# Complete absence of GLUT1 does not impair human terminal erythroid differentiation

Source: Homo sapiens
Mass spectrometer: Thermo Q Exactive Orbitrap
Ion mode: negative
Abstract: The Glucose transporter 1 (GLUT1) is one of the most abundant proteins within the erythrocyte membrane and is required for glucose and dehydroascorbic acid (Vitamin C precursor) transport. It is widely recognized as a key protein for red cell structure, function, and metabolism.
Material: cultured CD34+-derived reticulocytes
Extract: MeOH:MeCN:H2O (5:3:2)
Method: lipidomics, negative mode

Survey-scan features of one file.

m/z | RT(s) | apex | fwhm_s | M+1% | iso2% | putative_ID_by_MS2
678.435 | 150 | 2.1e5 | 2 | 39 | - |
436.283 | 151 | 5.0e5 | 2 | 21 | - |
438.299 | 151 | 3.0e5 | 3 | 24 | - |
253.217 | 151 | 2.6e6 | 5 | 17 | 1 |
158.974 | 151 | 1.1e6 | 5 | - | - |
566.383 | 151 | 4.6e5 | 3 | 32 | 6 |
552.367 | 152 | 1.9e5 | 5 | 31 | - |
698.476 | 152 | 4.0e5 | 2 | 44 | 10 |
635.480 | 152 | 3.5e5 | 2 | 45 | - |
692.451 | 152 | 4.6e5 | 3 | 41 | 8 |
708.446 | 152 | 3.4e5 | 2 | 38 | 9 |
283.264 | 153 | 1.6e6 | 6 | 21 | 2 |
294.135 | 153 | 3.2e5 | 3 | 17 | - |
385.307 | 153 | 2.7e5 | 3 | 23 | - |
486.380 | 153 | 2.4e5 | 3 | 27 | - |
303.233 | 153 | 4.3e6 | 3 | 22 | 3 |
241.217 | 153 | 3.1e6 | 3 | 15 | 1 |
462.299 | 153 | 6.5e5 | 4 | 22 | - |
421.296 | 153 | 2.2e5 | 3 | - | - |
464.315 | 153 | 2.2e5 | 4 | 26 | - |
727.443 | 154 | 6.3e5 | 3 | 44 | - |
790.439 | 154 | 2.3e5 | 3 | 51 | - |
158.974 | 155 | 1.3e6 | 5 | - | - |
561.380 | 155 | 4.1e5 | 4 | 40 | - |
491.317 | 155 | 2.0e5 | 3 | - | - |
606.378 | 155 | 1.8e5 | 3 | 45 | - |
279.233 | 155 | 1.3e7 | 4 | 20 | 2 |
653.406 | 155 | 1.5e6 | 3 | 46 | - |
559.346 | 155 | 1.4e6 | 3 | - | - |
577.357 | 155 | 1.3e6 | 3 | - | - |
640.352 | 155 | 1.2e6 | 3 | - | - |
530.325 | 155 | 1.1e6 | 4 | 31 | - | LPE 22:3, C27H50NO7P [M-H]-
341.270 | 155 | 2.6e5 | 3 | 25 | - |
582.377 | 156 | 5.3e7 | 3 | 32 | 7 |
508.340 | 156 | 4.4e6 | 3 | 27 | 5 |
866.577 | 156 | 2.7e6 | 3 | 48 | 15 |
585.352 | 156 | 6.9e5 | 3 | 32 | - |
664.381 | 156 | 6.4e5 | 3 | 35 | - |
568.362 | 156 | 5.2e5 | 3 | 37 | - |
437.327 | 156 | 2.8e5 | 4 | - | - |
558.334 | 156 | 2.4e5 | 3 | - | - |
655.421 | 157 | 3.1e7 | 4 | 43 | 11 |
718.417 | 157 | 9.0e6 | 4 | 44 | 10 |
739.454 | 157 | 2.3e6 | 4 | 42 | - |
691.398 | 157 | 1.8e6 | 4 | 41 | 34 |
815.404 | 157 | 6.4e5 | 3 | 57 | - |
610.372 | 157 | 6.4e5 | 3 | - | - |
715.443 | 157 | 4.2e5 | 3 | - | - |
329.249 | 157 | 3.1e5 | 3 | - | - |
677.402 | 157 | 2.1e5 | 3 | 46 | - |
480.309 | 158 | 2.3e6 | 3 | 26 | 5 |
507.348 | 158 | 1.9e6 | 3 | - | - |
306.135 | 158 | 4.5e5 | 3 | - | - |
864.561 | 158 | 2.2e5 | 5 | 46 | - |
267.233 | 159 | 1.4e6 | 4 | 17 | - |
481.332 | 159 | 8.3e5 | 3 | 32 | 5 |
892.592 | 159 | 3.1e5 | 8 | 55 | - |
768.504 | 159 | 2.7e5 | 3 | 45 | - |
250.145 | 159 | 1.9e5 | 3 | - | - |
239.059 | 160 | 3.8e5 | 4 | - | - |
239.023 | 160 | 1.8e5 | 2 | - | - |
305.249 | 160 | 1.6e6 | 3 | 23 | - |
850.580 | 160 | 2.1e5 | 4 | 47 | - |
846.550 | 161 | 3.6e5 | 5 | 51 | - |
858.514 | 161 | 1.9e5 | 6 | 49 | - |
255.233 | 161 | 9.5e7 | 2 | 18 | 1 |
158.974 | 161 | 1.7e6 | 10 | - | - |
337.236 | 161 | 1.4e6 | 2 | 24 | - |
389.291 | 161 | 1.0e6 | 3 | 25 | - |
566.383 | 161 | 3.5e5 | 4 | 35 | - |
244.897 | 161 | 3.0e5 | 18 | 7 | 8 |
270.168 | 161 | 2.6e5 | 2 | - | - |
880.593 | 161 | 2.5e5 | 4 | 41 | 15 |
585.529 | 161 | 2.0e5 | 2 | 37 | - |
568.398 | 162 | 1.3e6 | 3 | 31 | 6 |
596.394 | 162 | 4.0e5 | 5 | 36 | - |
594.378 | 162 | 3.9e5 | 3 | 37 | - |
591.390 | 162 | 3.2e5 | 3 | 37 | - |
355.285 | 162 | 1.8e5 | 4 | 22 | - |
465.304 | 163 | 8.9e6 | 3 | 31 | 3 |
562.351 | 163 | 3.6e5 | 3 | 29 | - |
464.314 | 164 | 5.8e6 | 2 | 21 | 48 |
466.330 | 164 | 8.7e5 | 2 | 25 | 4 |
936.619 | 164 | 4.1e5 | 6 | 47 | - |
736.478 | 164 | 2.4e5 | 5 | 46 | - |
281.248 | 165 | 1.6e7 | 3 | 20 | 2 |
363.252 | 165 | 2.3e5 | 3 | 25 | - |
331.264 | 165 | 7.4e5 | 2 | 24 | - |
479.320 | 165 | 2.3e5 | 2 | 31 | 24 |
477.358 | 165 | 2.2e5 | 4 | 36 | - |
711.448 | 165 | 4.1e5 | 2 | 51 | - |
590.383 | 165 | 2.1e5 | 2 | - | - |
894.608 | 166 | 3.4e6 | 2 | 51 | 15 |
413.338 | 166 | 2.7e5 | 2 | 27 | - |
934.603 | 166 | 1.9e5 | 5 | 48 | - |
479.374 | 167 | 1.5e6 | 2 | 34 | 6 |
205.159 | 167 | 2.1e5 | 3 | 16 | - |
652.420 | 167 | 3.9e5 | 3 | 35 | - |
576.367 | 168 | 7.6e5 | 2 | 30 | - |
269.249 | 168 | 5.0e6 | 3 | 19 | 2 |
369.301 | 168 | 3.9e5 | 4 | 20 | - |
515.214 | 168 | 3.8e5 | 2 | 37 | 14 |
610.409 | 168 | 2.1e5 | 2 | 33 | - |
596.221 | 168 | 2.1e5 | 3 | 36 | 19 |
307.264 | 169 | 3.9e5 | 4 | 22 | - |
848.566 | 169 | 1.7e6 | 4 | 50 | 15 |
381.229 | 170 | 1.0e6 | 2 | 23 | 6 |
874.582 | 170 | 7.2e5 | 5 | 53 | - |
441.250 | 170 | 3.6e5 | 2 | 26 | - |
313.079 | 170 | 2.9e5 | 3 | - | - |
846.551 | 171 | 5.0e5 | 3 | 52 | - |
923.506 | 171 | 2.9e5 | 2 | 45 | - |
477.359 | 172 | 5.3e5 | 3 | 32 | - |
295.264 | 172 | 2.1e5 | 4 | 19 | - |
146.965 | 173 | 7.3e5 | 18 | - | - |
159.975 | 173 | 2.5e5 | 39 | - | - |
158.974 | 173 | 2.3e6 | 13 | 3 | 3 |
859.537 | 173 | 5.9e5 | 2 | 48 | 15 |
922.533 | 173 | 3.6e5 | 2 | 52 | - |
417.322 | 174 | 1.8e6 | 3 | 26 | 5 |
243.899 | 174 | 1.4e6 | 25 | - | - |
333.280 | 174 | 9.2e5 | 3 | 25 | - |
590.383 | 174 | 6.0e5 | 3 | 30 | - | PE 25:1, C30H58NO8P [M-H]-
862.582 | 174 | 2.5e5 | 9 | - | - |
365.267 | 174 | 1.8e6 | 3 | 21 | - |
245.895 | 174 | 5.8e5 | 19 | 4 | - |
613.560 | 174 | 5.5e5 | 3 | 45 | 8 |
567.536 | 174 | 3.5e5 | 2 | - | - |
641.573 | 174 | 3.3e5 | 2 | 47 | - |
589.518 | 174 | 3.3e5 | 2 | 35 | - |
368.242 | 174 | 3.3e5 | 3 | 25 | - |
383.317 | 174 | 3.1e5 | 5 | 26 | - |
918.608 | 174 | 2.8e5 | 12 | 53 | - |
949.522 | 174 | 2.1e5 | 4 | - | - |
916.592 | 174 | 1.9e5 | 16 | 57 | - |
283.264 | 175 | 9.7e7 | 3 | 20 | 2 |
680.451 | 175 | 5.7e5 | 4 | 32 | 10 |
201.927 | 175 | 4.0e5 | 3 | - | - |
1010.585 | 175 | 2.0e5 | 4 | 65 | - |
947.590 | 175 | 1.8e5 | 6 | 55 | - |
706.467 | 175 | 2.0e5 | 5 | 40 | - |
573.416 | 175 | 2.0e5 | 3 | 40 | - |
826.525 | 176 | 4.2e5 | 8 | 58 | - | C44H77NO11P-
824.509 | 176 | 2.7e5 | 4 | 47 | - |
925.522 | 176 | 3.1e5 | 3 | 48 | - |
802.560 | 176 | 2.7e5 | 6 | - | - |
752.488 | 176 | 1.8e5 | 3 | 39 | - |
309.280 | 177 | 5.2e5 | 4 | 21 | - |
828.539 | 177 | 2.4e5 | 4 | 54 | - |
876.597 | 178 | 4.5e6 | 5 | 51 | 17 | C44H84NO10P [M+CH3COO]-
187.097 | 178 | 1.6e6 | 2 | 10 | - |
571.240 | 178 | 3.2e5 | 2 | 37 | - |
655.422 | 179 | 1.0e6 | 3 | 44 | 10 |
994.590 | 179 | 6.4e5 | 3 | 60 | 19 |
571.437 | 179 | 5.6e5 | 3 | 42 | - |
165.040 | 179 | 5.6e5 | 3 | - | - |
694.467 | 179 | 5.2e5 | 3 | 36 | - |
931.595 | 179 | 3.1e5 | 3 | 56 | 20 |
149.008 | 179 | 3.0e5 | 3 | - | - |
1091.578 | 179 | 2.5e5 | 3 | 76 | 36 |
313.079 | 179 | 2.5e5 | 3 | - | - |
511.273 | 179 | 2.0e5 | 2 | 39 | - |
397.332 | 179 | 5.4e5 | 4 | 26 | - |
633.438 | 179 | 2.7e5 | 3 | 40 | - |
874.582 | 180 | 1.1e6 | 5 | 54 | - |
297.280 | 180 | 7.2e5 | 4 | 22 | - |
800.545 | 180 | 2.0e5 | 6 | 43 | - |
832.571 | 181 | 4.2e6 | 5 | 48 | 24 |
705.519 | 181 | 4.3e5 | 2 | 42 | - |
780.519 | 181 | 2.2e5 | 11 | 50 | - |
817.504 | 181 | 4.3e5 | 3 | 44 | - |
902.613 | 181 | 2.0e5 | 8 | 59 | - |
830.556 | 182 | 1.8e6 | 6 | 48 | - |
793.503 | 182 | 4.6e5 | 4 | 52 | - |
730.503 | 182 | 4.0e5 | 3 | 36 | - |
708.483 | 183 | 2.0e6 | 2 | 41 | 10 | PC 26:0, C34H68NO8P [M+CH3COO]-
830.498 | 183 | 1.7e6 | 3 | 50 | - | C46H74NO10P [M-H]-
389.309 | 183 | 1.6e6 | 20 | 24 | 3 |
571.437 | 183 | 6.5e5 | 3 | 39 | 9 |
731.535 | 183 | 4.5e5 | 4 | 39 | - |
987.621 | 183 | 4.2e5 | 3 | 61 | 24 |
623.308 | 183 | 4.1e5 | 2 | 48 | 20 |
835.589 | 183 | 4.0e5 | 6 | 30 | - |
846.587 | 183 | 3.5e5 | 7 | 48 | 23 |
816.576 | 183 | 3.2e5 | 6 | - | - |
819.519 | 184 | 6.0e5 | 5 | 55 | - |
806.499 | 184 | 5.5e5 | 4 | 51 | - |
411.348 | 184 | 2.2e5 | 6 | 26 | - |
455.248 | 184 | 1.9e5 | 4 | 34 | - |
769.503 | 185 | 9.2e5 | 4 | 46 | - | PG 36:4, C42H75O10P [M-H]-
515.214 | 185 | 6.1e5 | 3 | 39 | - |
913.584 | 185 | 4.9e5 | 3 | 57 | - |
719.535 | 185 | 4.5e5 | 3 | 41 | 9 |
856.571 | 185 | 4.3e5 | 8 | 50 | - |
635.453 | 185 | 2.1e5 | 4 | 42 | - |
915.599 | 186 | 1.4e7 | 3 | 63 | 21 |
311.296 | 186 | 2.5e6 | 3 | 22 | - |
861.606 | 186 | 1.2e6 | 5 | - | - |
557.469 | 186 | 3.4e5 | 3 | - | - |
777.577 | 186 | 3.0e5 | 3 | 50 | - |
